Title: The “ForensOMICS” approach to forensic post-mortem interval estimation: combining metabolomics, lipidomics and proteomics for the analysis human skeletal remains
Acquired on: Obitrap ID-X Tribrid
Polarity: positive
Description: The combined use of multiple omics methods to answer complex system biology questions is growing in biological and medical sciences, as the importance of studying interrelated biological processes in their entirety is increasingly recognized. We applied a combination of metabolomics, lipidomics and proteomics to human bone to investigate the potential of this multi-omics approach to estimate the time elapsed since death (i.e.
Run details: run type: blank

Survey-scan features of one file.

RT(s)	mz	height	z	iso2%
477	622.773	1.9e5	-	-
477	937.269	3.7e5	-	-
477	524.416	2.5e5	-	-
477	619.439	2.4e5	-	-
477	448.840	1.9e5	-	-
477	627.437	2.8e5	-	-
478	524.375	5.4e5	-	-
478	938.268	2.6e5	-	-
478	572.933	2.0e5	-	-
479	583.076	5.2e5	1	-
479	936.269	4.1e5	-	-
479	939.267	2.6e5	-	-
479	627.770	2.5e5	-	-
479	762.051	2.4e5	-	-
479	587.423	2.2e5	-	-
479	740.038	2.1e5	-	-
479	656.788	2.0e5	-	-
479	577.413	1.8e5	-	-
480	735.023	3.7e5	-	-
480	888.613	2.8e5	-	-
480	568.442	2.2e5	-	-
480	801.062	1.9e5	-	-
480	989.677	1.8e5	2	-
480	994.751	1.7e5	-	-
480	498.400	1.7e5	-	-
481	378.321	1.8e5	-	-
482	1008.740	5.5e5	-	-
482	1052.766	5.0e5	-	-
482	578.414	4.9e5	-	-
482	923.638	4.8e5	2	-
482	1140.818	4.2e5	-	-
482	453.399	3.8e5	-	-
482	531.387	3.5e5	-	-
482	690.997	3.5e5	-	-
482	712.289	3.4e5	1	-
482	642.444	3.3e5	-	-
482	833.640	3.2e5	-	-
482	757.036	3.2e5	-	-
482	642.515	3.1e5	-	-
482	779.049	3.1e5	-	-
